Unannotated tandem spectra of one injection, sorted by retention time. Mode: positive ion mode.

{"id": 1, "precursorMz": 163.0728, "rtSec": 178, "peaks": [[163.073, 100], [105.024, 26]]}

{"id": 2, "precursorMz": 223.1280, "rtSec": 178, "peaks": [[223.127, 100], [212.060, 7], [207.117, 2], [207.067, 10], [192.819, 2], [179.129, 4], [172.065, 6], [168.041, 5], [161.093, 9], [154.065, 4], [144.091, 7], [133.069, 5], [112.067, 7], [109.094, 6]]}

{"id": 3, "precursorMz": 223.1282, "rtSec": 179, "peaks": [[223.125, 100], [215.927, 5], [207.136, 7], [205.180, 10], [199.088, 9], [177.048, 5], [172.110, 8], [167.079, 2], [165.104, 6], [163.101, 7], [163.033, 9], [105.019, 7]]}

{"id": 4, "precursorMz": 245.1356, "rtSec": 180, "peaks": [[245.134, 100], [237.076, 2], [229.128, 3], [228.126, 4], [227.119, 12], [190.088, 4], [189.235, 3], [189.107, 13], [171.093, 4], [150.095, 2], [133.099, 2], [127.074, 2], [125.091, 10], [97.097, 8]]}

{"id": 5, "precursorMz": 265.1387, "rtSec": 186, "peaks": [[265.136, 100], [263.119, 5], [230.135, 4], [209.110, 14], [205.083, 8], [192.992, 5], [191.104, 4], [173.059, 11], [163.112, 4], [139.107, 3], [133.065, 4], [125.051, 3], [101.056, 4], [95.067, 5]]}

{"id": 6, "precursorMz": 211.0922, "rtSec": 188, "peaks": [[194.113, 9], [192.137, 11], [183.097, 13], [164.102, 13], [150.058, 16], [149.056, 100], [121.060, 9], [121.042, 10], [105.109, 6], [105.031, 70], [105.008, 12], [98.981, 12], [98.959, 6]]}

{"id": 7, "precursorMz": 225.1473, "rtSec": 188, "peaks": [[209.114, 12], [208.136, 18], [207.133, 100], [207.061, 15], [189.106, 10], [169.112, 13], [161.126, 13], [149.089, 10], [127.105, 14], [120.060, 10], [119.089, 10], [99.078, 16], [99.042, 11], [95.025, 11]]}

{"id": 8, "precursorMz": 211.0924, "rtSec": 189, "peaks": [[211.096, 100], [200.040, 12], [195.104, 12], [153.057, 12], [150.054, 11], [149.058, 90], [149.030, 16], [139.045, 15], [105.024, 23], [98.983, 4]]}

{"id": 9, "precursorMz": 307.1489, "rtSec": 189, "peaks": [[307.148, 100], [305.246, 5], [305.194, 7], [305.160, 5], [291.195, 6], [276.994, 4], [229.044, 4], [189.118, 6], [175.153, 3], [157.100, 5], [105.035, 5], [95.087, 5]]}

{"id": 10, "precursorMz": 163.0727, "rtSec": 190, "peaks": [[163.076, 100], [135.045, 17], [105.031, 52], [105.013, 24], [95.053, 19]]}

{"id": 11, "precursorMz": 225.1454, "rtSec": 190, "peaks": [[225.143, 100], [207.136, 5], [207.107, 8], [197.110, 11], [191.100, 13], [168.141, 5], [165.080, 12], [163.104, 7], [155.099, 2], [155.069, 11], [137.093, 5], [135.082, 8], [121.099, 11], [99.006, 6]]}

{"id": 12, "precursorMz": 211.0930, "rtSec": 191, "peaks": [[211.093, 100], [197.016, 5], [195.112, 8], [193.161, 7], [175.000, 9], [169.127, 7], [169.081, 9], [150.056, 8], [149.054, 80], [109.058, 9], [107.082, 4], [105.033, 25], [104.999, 6], [99.039, 8]]}

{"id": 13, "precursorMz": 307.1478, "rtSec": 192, "peaks": [[307.150, 100], [305.178, 16], [305.132, 21], [291.162, 16], [290.146, 15], [273.185, 15], [271.111, 12], [253.133, 9], [248.206, 16], [235.092, 11], [163.023, 15], [160.985, 11], [105.018, 15], [100.110, 12]]}

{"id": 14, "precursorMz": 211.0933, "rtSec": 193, "peaks": [[211.097, 62], [193.135, 21], [193.108, 9], [192.103, 9], [150.063, 39], [150.031, 10], [149.926, 6], [149.058, 100], [125.976, 17], [122.059, 17], [105.032, 22], [99.017, 14], [95.079, 9], [94.059, 13]]}

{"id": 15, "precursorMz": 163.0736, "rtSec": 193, "peaks": [[163.072, 100], [131.043, 8], [121.098, 11], [105.908, 4], [105.030, 46]]}

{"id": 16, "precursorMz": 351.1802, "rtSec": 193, "peaks": [[351.184, 100], [349.204, 29], [349.161, 36], [331.197, 11], [323.225, 13], [262.074, 12], [249.099, 9], [235.133, 11], [210.114, 9], [209.040, 12], [192.141, 9], [181.080, 18], [171.108, 9], [99.042, 9]]}

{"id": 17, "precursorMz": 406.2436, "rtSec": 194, "peaks": [[389.175, 28], [335.052, 19], [334.186, 19], [301.133, 19], [239.150, 32], [234.057, 21], [233.076, 68], [207.065, 26], [177.108, 70], [177.080, 32], [177.053, 25], [163.070, 25], [133.085, 100], [89.060, 99]]}

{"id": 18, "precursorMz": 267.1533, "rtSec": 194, "peaks": [[267.154, 100], [265.250, 15], [265.138, 14], [265.090, 9], [249.181, 12], [249.151, 19], [249.022, 11], [237.122, 11], [233.149, 12], [209.113, 11], [193.094, 10], [189.122, 10], [149.133, 9], [105.034, 14]]}

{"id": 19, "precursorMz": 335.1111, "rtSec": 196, "peaks": [[286.060, 2], [285.062, 17], [267.051, 14], [249.043, 4], [231.070, 3], [230.065, 100], [225.059, 4], [215.018, 6], [207.051, 9], [197.011, 6], [178.999, 5], [160.986, 11], [149.058, 4], [105.031, 27]]}

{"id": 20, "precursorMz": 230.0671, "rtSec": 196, "peaks": [[230.066, 64], [225.058, 25], [215.022, 55], [212.096, 22], [207.035, 16], [197.009, 40], [178.999, 23], [160.990, 20], [150.053, 56], [149.057, 27], [145.013, 11], [118.998, 12], [106.032, 21], [105.032, 100]]}

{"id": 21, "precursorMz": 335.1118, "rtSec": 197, "peaks": [[333.206, 32], [333.169, 22], [317.157, 24], [315.177, 21], [313.066, 49], [299.196, 24], [267.014, 22], [230.071, 74], [225.062, 39], [207.048, 28], [183.090, 22], [150.059, 42], [149.058, 38], [105.033, 100]]}

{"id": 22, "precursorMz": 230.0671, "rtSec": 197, "peaks": [[230.063, 17], [217.008, 11], [215.020, 14], [212.102, 12], [211.122, 12], [211.082, 16], [208.047, 12], [197.013, 27], [183.996, 13], [179.000, 25], [163.028, 11], [150.065, 37], [149.062, 19], [105.027, 100]]}

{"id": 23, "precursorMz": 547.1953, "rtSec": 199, "peaks": [[365.131, 1], [339.078, 2], [338.102, 21], [338.052, 3], [337.163, 2], [337.102, 100], [336.183, 2], [320.911, 2], [311.098, 2], [281.036, 2], [235.086, 2], [234.074, 3], [233.079, 15], [163.106, 2]]}

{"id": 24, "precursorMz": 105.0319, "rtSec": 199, "peaks": [[105.074, 14], [105.029, 100], [105.000, 19], [104.977, 12]]}

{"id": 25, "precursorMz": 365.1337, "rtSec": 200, "peaks": [[365.134, 100], [363.173, 2], [309.171, 6], [273.986, 2], [259.152, 2], [252.130, 3], [251.125, 2], [251.094, 3], [244.092, 2], [238.242, 2], [205.069, 3], [165.050, 2], [123.054, 2], [109.046, 2]]}

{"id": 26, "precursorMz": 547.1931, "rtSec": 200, "peaks": [[491.212, 2], [339.106, 4], [338.105, 24], [337.188, 2], [337.156, 2], [337.101, 100], [323.100, 2], [305.131, 2], [291.187, 2], [249.136, 2], [234.074, 2], [233.074, 15], [193.085, 2], [181.047, 2]]}

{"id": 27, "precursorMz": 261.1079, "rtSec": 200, "peaks": [[261.109, 100], [245.120, 5], [243.161, 6], [243.061, 4], [237.015, 4], [228.132, 6], [227.175, 5], [227.120, 9], [225.148, 7], [209.114, 4], [199.071, 4], [167.037, 5], [160.071, 4], [121.100, 4]]}

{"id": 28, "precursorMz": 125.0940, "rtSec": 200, "peaks": [[125.097, 100], [97.096, 17], [91.047, 13]]}

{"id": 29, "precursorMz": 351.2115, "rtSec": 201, "peaks": [[351.211, 100], [349.154, 6], [333.192, 17], [323.243, 5], [313.043, 5], [273.130, 9], [267.063, 4], [253.138, 4], [235.082, 5], [235.053, 4], [233.123, 4], [209.031, 4], [109.024, 6], [93.068, 4]]}

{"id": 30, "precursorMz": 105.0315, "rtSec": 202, "peaks": [[105.033, 100], [95.047, 11]]}

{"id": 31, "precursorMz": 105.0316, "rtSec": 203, "peaks": [[105.231, 3], [105.075, 12], [105.034, 100], [104.949, 9]]}

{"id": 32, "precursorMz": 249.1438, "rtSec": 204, "peaks": [[249.142, 100], [237.091, 3], [231.089, 4], [207.098, 7], [204.099, 4], [167.106, 3], [167.075, 3], [149.055, 4], [135.052, 3], [133.062, 5], [109.095, 5], [105.071, 3], [95.089, 3]]}

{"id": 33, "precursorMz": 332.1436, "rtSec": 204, "peaks": [[312.177, 7], [295.188, 7], [285.052, 7], [262.109, 7], [255.087, 6], [229.150, 5], [191.081, 7], [178.088, 6], [167.144, 7], [151.092, 7], [151.072, 11], [150.066, 13], [149.058, 100], [111.084, 6]]}

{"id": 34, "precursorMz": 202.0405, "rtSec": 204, "peaks": [[202.044, 100], [179.181, 13], [178.255, 10], [177.830, 16]]}

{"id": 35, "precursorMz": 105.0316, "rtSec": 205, "peaks": [[105.067, 14], [105.033, 100]]}

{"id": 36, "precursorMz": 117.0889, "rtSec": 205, "peaks": [[117.090, 100], [100.057, 3], [99.079, 9], [89.055, 17], [87.046, 6]]}

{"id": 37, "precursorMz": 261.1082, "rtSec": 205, "peaks": [[261.105, 100], [245.178, 4], [245.135, 3], [243.155, 4], [241.107, 3], [239.991, 4], [225.148, 6], [216.022, 3], [203.018, 3], [183.030, 3], [182.087, 3], [178.130, 6], [171.132, 3], [99.066, 3]]}

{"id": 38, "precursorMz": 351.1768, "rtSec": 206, "peaks": [[351.173, 100], [349.190, 18], [349.162, 15], [335.173, 12], [333.200, 11], [333.174, 13], [293.137, 13], [291.173, 9], [277.107, 16], [235.088, 22], [230.114, 10], [209.062, 11], [181.122, 9], [97.067, 9]]}

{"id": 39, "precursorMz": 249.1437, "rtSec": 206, "peaks": [[203.061, 89], [202.125, 84], [151.116, 100], [129.050, 62], [122.088, 95]]}

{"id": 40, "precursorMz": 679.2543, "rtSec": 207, "peaks": [[367.200, 3], [367.128, 6], [366.132, 16], [365.130, 100], [365.072, 13], [365.028, 6], [363.198, 4], [363.158, 5], [351.222, 5], [338.103, 20], [337.103, 63], [337.032, 5], [335.169, 5], [265.139, 4]]}

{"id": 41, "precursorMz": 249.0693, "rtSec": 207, "peaks": [[247.078, 57], [235.084, 51], [233.115, 57], [231.130, 46], [231.076, 68], [215.141, 66], [215.010, 60], [195.007, 49], [189.123, 48], [184.109, 52], [175.078, 49], [133.007, 77], [129.052, 100], [124.077, 67]]}

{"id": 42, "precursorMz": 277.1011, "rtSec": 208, "peaks": [[261.034, 65], [243.098, 60], [232.117, 50], [225.026, 67], [213.098, 54], [181.013, 55], [135.075, 86], [127.044, 62], [121.064, 100]]}

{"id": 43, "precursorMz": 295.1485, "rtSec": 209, "peaks": [[295.146, 100], [293.181, 7], [293.134, 6], [279.233, 13], [276.145, 6], [275.157, 7], [267.063, 10], [237.212, 7], [233.120, 7], [232.189, 7], [183.136, 10], [183.068, 6], [99.043, 7], [95.080, 9]]}

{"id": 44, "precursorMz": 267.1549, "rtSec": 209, "peaks": [[267.153, 100], [265.138, 7], [265.099, 7], [249.140, 22], [249.110, 21], [249.069, 8], [243.050, 9], [231.098, 8], [225.071, 8], [213.129, 11], [199.020, 8], [153.057, 8], [93.063, 10], [88.045, 12]]}

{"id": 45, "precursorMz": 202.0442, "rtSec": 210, "peaks": [[185.119, 65], [179.070, 57], [167.106, 75], [142.079, 30], [141.091, 55], [139.114, 64], [139.095, 49], [131.085, 67], [121.100, 62], [111.121, 80], [109.084, 84], [103.076, 100], [95.079, 78]]}

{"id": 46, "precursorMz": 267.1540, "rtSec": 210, "peaks": [[267.155, 100], [265.125, 6], [251.202, 7], [251.119, 4], [233.097, 9], [232.133, 5], [227.202, 8], [213.158, 4], [207.051, 4], [187.072, 5], [150.066, 8], [123.058, 9], [105.033, 5], [95.082, 5]]}

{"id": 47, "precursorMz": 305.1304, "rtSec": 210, "peaks": [[305.133, 100], [303.212, 21], [288.165, 20], [285.153, 16], [269.171, 16], [247.177, 16], [244.179, 18], [243.043, 18], [227.179, 27], [181.125, 24], [163.101, 22], [145.091, 19], [118.088, 18], [115.082, 20]]}

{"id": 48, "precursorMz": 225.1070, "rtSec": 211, "peaks": [[225.108, 100], [209.152, 14], [209.139, 11], [207.137, 13], [207.033, 8], [183.139, 7], [183.035, 8], [179.105, 7], [178.090, 7], [167.150, 9], [137.095, 8], [125.082, 8], [119.087, 12], [105.033, 8]]}

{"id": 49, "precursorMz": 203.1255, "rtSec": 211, "peaks": [[203.124, 100], [186.119, 30], [185.122, 15], [131.973, 16], [121.102, 16], [121.034, 7], [115.111, 27], [105.031, 34], [103.036, 27]]}

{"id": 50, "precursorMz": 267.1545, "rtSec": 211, "peaks": [[267.156, 100], [265.178, 8], [265.099, 7], [263.049, 9], [250.130, 9], [248.118, 7], [247.080, 7], [235.110, 8], [227.028, 8], [209.113, 7], [169.052, 7], [167.154, 7], [149.052, 9], [99.075, 8]]}

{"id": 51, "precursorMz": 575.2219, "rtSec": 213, "peaks": [[423.177, 5], [367.109, 7], [366.138, 39], [365.131, 100], [349.202, 7], [338.105, 16], [337.100, 60], [335.187, 10], [275.151, 7], [261.105, 27], [240.127, 5], [233.078, 12], [155.106, 6], [133.088, 5]]}

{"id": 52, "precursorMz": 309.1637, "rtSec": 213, "peaks": [[293.199, 65], [292.187, 67], [291.128, 65], [275.205, 84], [273.181, 100], [246.097, 84], [210.104, 69], [197.084, 59], [195.103, 75], [187.143, 58], [182.109, 92], [144.157, 64], [125.059, 89], [105.037, 75]]}

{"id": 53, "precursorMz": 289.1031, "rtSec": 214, "peaks": [[289.106, 100], [287.130, 8], [271.152, 13], [271.082, 11], [257.162, 8], [244.038, 5], [233.116, 6], [231.053, 9], [229.006, 8], [204.979, 9], [191.168, 8], [183.091, 10], [125.048, 11], [99.076, 6]]}

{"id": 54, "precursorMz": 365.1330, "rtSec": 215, "peaks": [[365.131, 100], [363.207, 6], [363.161, 4], [349.205, 2], [285.163, 2], [275.160, 2], [254.067, 2], [243.098, 3], [195.094, 4], [167.143, 2], [165.087, 3], [162.044, 2], [135.106, 2], [123.030, 2]]}

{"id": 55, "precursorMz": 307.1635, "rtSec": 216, "peaks": [[307.159, 100], [305.098, 15], [291.182, 24], [289.180, 17], [267.121, 16], [239.007, 15], [196.037, 19], [187.112, 47], [183.130, 17], [161.094, 17], [159.074, 18], [149.096, 17], [131.047, 15], [107.045, 41]]}

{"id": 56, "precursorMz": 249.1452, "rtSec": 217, "peaks": [[249.144, 100], [245.954, 5], [200.996, 5], [185.036, 2], [175.977, 7], [175.046, 7], [170.102, 6], [170.069, 7], [145.101, 6], [135.080, 5]]}

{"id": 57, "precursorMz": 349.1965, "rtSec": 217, "peaks": [[349.194, 100], [347.177, 12], [347.139, 21], [344.057, 13], [333.187, 14], [313.167, 11], [313.091, 11], [265.108, 11], [245.129, 13], [207.061, 11], [189.117, 11], [177.097, 11], [124.052, 10], [99.067, 14]]}

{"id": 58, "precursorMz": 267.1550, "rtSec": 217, "peaks": [[267.154, 100], [264.050, 8], [251.202, 10], [251.164, 7], [249.154, 7], [249.080, 8], [223.126, 6], [223.069, 15], [193.089, 7], [191.126, 9], [177.089, 10], [172.122, 8], [145.060, 10], [105.058, 6]]}

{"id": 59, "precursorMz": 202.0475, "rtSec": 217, "peaks": [[202.047, 100], [187.070, 12], [185.074, 15], [169.091, 12], [162.974, 11], [154.957, 13], [125.882, 5], [117.092, 22], [106.046, 13], [83.046, 21]]}

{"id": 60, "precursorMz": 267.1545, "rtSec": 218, "peaks": [[267.152, 100], [265.245, 10], [251.207, 10], [249.146, 14], [249.115, 16], [231.132, 11], [227.177, 10], [207.081, 12], [205.113, 10], [187.105, 11], [165.053, 11], [129.088, 10], [115.070, 12], [111.038, 16]]}

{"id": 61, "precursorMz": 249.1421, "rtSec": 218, "peaks": [[249.142, 100], [233.100, 8], [231.125, 13], [215.017, 22], [207.125, 11], [167.073, 10], [155.031, 13], [110.026, 6], [105.032, 8], [95.067, 17]]}

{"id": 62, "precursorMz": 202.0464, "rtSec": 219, "peaks": [[202.046, 100], [183.105, 16], [183.081, 12], [173.087, 9], [172.132, 11], [159.950, 14], [141.903, 5], [141.091, 14], [103.898, 5]]}

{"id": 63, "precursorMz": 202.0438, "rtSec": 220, "peaks": [[202.043, 100], [185.154, 12], [183.100, 8], [178.988, 8], [155.090, 18], [137.101, 15], [95.083, 30]]}

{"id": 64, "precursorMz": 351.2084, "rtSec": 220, "peaks": [[351.211, 100], [349.190, 45], [349.135, 12], [316.193, 9], [310.938, 9], [297.188, 10], [265.075, 10], [211.122, 15], [205.116, 14], [141.060, 10], [125.091, 14], [123.041, 9], [101.062, 9], [99.043, 11]]}

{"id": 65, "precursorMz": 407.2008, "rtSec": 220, "peaks": [[407.205, 100], [405.200, 28], [373.187, 11], [369.178, 10], [307.119, 13], [270.144, 10], [265.136, 12], [257.052, 10], [256.982, 10], [251.117, 32], [229.112, 10], [209.080, 10], [153.082, 10], [134.965, 11]]}

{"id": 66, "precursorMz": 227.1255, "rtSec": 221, "peaks": [[227.123, 100], [211.097, 24], [209.147, 24], [209.118, 12], [191.182, 6], [185.052, 6], [169.105, 5], [164.097, 5], [163.109, 10], [149.045, 9], [135.115, 8], [107.085, 9], [105.032, 8], [99.045, 8]]}

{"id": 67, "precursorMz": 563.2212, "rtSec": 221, "peaks": [[365.137, 15], [351.145, 13], [338.187, 9], [338.103, 15], [338.086, 16], [337.187, 11], [337.096, 100], [310.178, 9], [267.160, 10], [258.167, 11], [249.140, 13], [249.114, 10], [247.095, 14], [153.042, 10]]}

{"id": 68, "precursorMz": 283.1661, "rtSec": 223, "peaks": [[281.167, 89], [281.113, 52], [267.223, 56], [265.263, 63], [247.240, 90], [209.174, 57], [189.126, 55], [183.173, 51], [168.147, 65], [163.148, 89], [141.091, 54], [137.129, 49], [107.049, 100], [99.080, 50]]}

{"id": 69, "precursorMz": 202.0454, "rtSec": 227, "peaks": [[202.043, 100], [178.996, 9], [158.953, 11], [109.065, 10], [91.010, 14]]}

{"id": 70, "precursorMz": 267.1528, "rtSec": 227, "peaks": [[265.164, 58], [262.027, 68], [250.152, 100], [247.074, 58], [231.137, 64], [227.201, 58], [227.068, 50], [223.132, 86], [221.159, 69], [214.111, 61], [188.115, 92], [167.105, 47], [155.096, 99], [127.874, 58]]}

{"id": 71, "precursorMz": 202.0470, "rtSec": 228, "peaks": [[202.046, 100], [187.128, 7], [96.083, 4]]}

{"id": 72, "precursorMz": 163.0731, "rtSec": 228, "peaks": [[163.072, 100], [149.040, 13], [145.100, 11], [131.036, 11], [107.048, 10], [106.028, 7], [105.031, 7], [104.996, 5]]}

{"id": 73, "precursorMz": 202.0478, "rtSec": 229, "peaks": [[202.046, 100], [183.079, 15], [179.114, 12], [174.058, 8], [160.072, 7], [121.102, 10]]}

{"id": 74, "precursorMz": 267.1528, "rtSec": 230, "peaks": [[267.150, 100], [265.110, 10], [249.186, 12], [249.113, 10], [209.104, 15], [207.128, 15], [205.113, 11], [183.117, 13], [139.062, 13], [131.074, 12], [123.120, 10], [121.057, 12], [116.965, 10], [113.082, 12]]}

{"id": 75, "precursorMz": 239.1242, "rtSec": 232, "peaks": [[239.123, 100], [223.165, 10], [179.144, 10], [164.077, 12], [163.115, 12], [163.073, 33], [117.087, 10], [117.075, 9], [113.095, 9], [106.035, 9], [105.031, 17], [99.072, 8], [97.063, 13], [81.072, 12]]}

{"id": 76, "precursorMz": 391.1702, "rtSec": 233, "peaks": [[391.173, 100], [389.190, 11], [373.211, 11], [355.194, 6], [262.113, 9], [245.138, 24], [233.080, 7], [231.107, 5], [227.122, 5], [218.136, 6], [217.145, 25], [189.110, 8], [157.086, 5], [125.097, 9]]}

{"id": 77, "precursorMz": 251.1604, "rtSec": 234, "peaks": [[251.157, 100], [249.081, 6], [247.080, 7], [247.048, 6], [235.203, 6], [233.147, 13], [233.116, 4], [215.117, 4], [191.078, 3], [154.072, 4], [153.090, 5], [147.039, 4], [104.108, 5]]}

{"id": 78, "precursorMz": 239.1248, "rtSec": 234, "peaks": [[239.125, 85], [233.078, 9], [231.034, 12], [222.194, 14], [203.109, 13], [195.079, 19], [184.097, 12], [164.074, 29], [163.072, 100], [163.038, 15], [151.118, 11], [127.021, 12], [109.100, 8], [95.083, 13]]}

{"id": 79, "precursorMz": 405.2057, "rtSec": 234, "peaks": [[403.216, 46], [387.234, 39], [386.224, 44], [385.221, 100], [262.069, 47], [245.130, 58], [243.125, 46], [233.077, 63], [227.168, 39], [218.143, 53], [211.166, 42], [199.089, 75], [143.109, 57], [137.057, 47]]}

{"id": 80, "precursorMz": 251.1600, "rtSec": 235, "peaks": [[251.159, 100], [233.188, 3], [233.138, 13], [217.142, 4], [215.023, 4], [206.144, 3], [199.109, 4], [195.135, 3], [195.085, 5], [191.129, 5], [163.115, 5], [140.988, 3], [139.102, 4], [85.060, 5]]}

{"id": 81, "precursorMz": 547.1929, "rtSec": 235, "peaks": [[547.198, 4], [545.287, 4], [403.139, 4], [338.105, 30], [337.104, 100], [337.037, 5], [335.177, 5], [307.147, 5], [276.989, 5], [261.113, 6], [233.074, 17], [181.090, 4], [171.058, 4], [115.955, 4]]}

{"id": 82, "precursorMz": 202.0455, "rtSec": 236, "peaks": [[202.043, 100], [183.139, 13], [179.115, 25], [132.979, 16], [123.072, 14]]}

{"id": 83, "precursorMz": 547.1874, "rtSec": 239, "peaks": [[511.157, 3], [339.103, 3], [338.102, 16], [337.104, 100], [335.177, 3], [335.063, 3], [315.209, 3], [309.204, 5], [307.148, 3], [305.151, 4], [261.110, 6], [233.079, 16], [205.082, 3], [163.106, 3]]}

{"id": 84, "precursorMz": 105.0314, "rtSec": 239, "peaks": [[105.029, 100], [95.048, 4]]}

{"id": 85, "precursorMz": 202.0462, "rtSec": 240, "peaks": [[202.049, 100], [197.002, 8], [191.126, 13], [183.123, 18], [178.998, 10], [174.042, 18], [150.051, 12], [134.010, 11]]}

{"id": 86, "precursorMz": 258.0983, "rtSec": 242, "peaks": [[258.098, 38], [241.129, 9], [240.126, 35], [221.122, 9], [215.021, 24], [197.012, 46], [178.999, 17], [165.072, 21], [164.073, 61], [163.072, 100], [161.986, 11], [160.995, 16], [106.038, 23], [105.029, 45]]}

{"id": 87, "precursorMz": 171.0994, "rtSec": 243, "peaks": [[171.099, 100], [167.019, 7], [153.093, 7], [153.027, 5], [135.076, 8], [131.107, 7], [125.090, 20], [125.052, 11], [111.037, 22], [107.077, 9], [101.022, 30], [99.036, 18], [93.069, 12], [84.959, 8]]}

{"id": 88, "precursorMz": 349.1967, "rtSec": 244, "peaks": [[349.195, 100], [347.128, 4], [333.277, 4], [333.204, 5], [330.115, 4], [303.171, 4], [293.178, 4], [235.101, 4], [223.131, 5], [217.107, 4], [199.169, 5], [191.163, 4], [151.095, 4], [109.098, 4]]}

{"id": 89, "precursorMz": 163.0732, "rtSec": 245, "peaks": [[163.073, 100], [106.034, 4], [105.031, 43], [95.046, 1], [91.057, 1]]}

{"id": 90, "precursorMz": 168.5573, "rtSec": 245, "peaks": [[141.050, 28], [133.105, 18], [127.076, 17], [105.034, 100]]}

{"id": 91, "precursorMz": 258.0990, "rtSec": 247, "peaks": [[240.131, 69], [239.168, 21], [239.134, 28], [215.022, 88], [214.980, 18], [197.007, 20], [178.997, 23], [164.076, 40], [164.066, 31], [163.072, 100], [160.989, 66], [118.090, 17], [117.090, 27], [105.031, 48]]}

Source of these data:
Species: Homo sapiens
Mass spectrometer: maXis
Treatment: decomposition of donor body outdoors
Extract: 80% methanol
Method: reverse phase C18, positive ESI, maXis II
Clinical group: deceased
Material: skin swab
Study: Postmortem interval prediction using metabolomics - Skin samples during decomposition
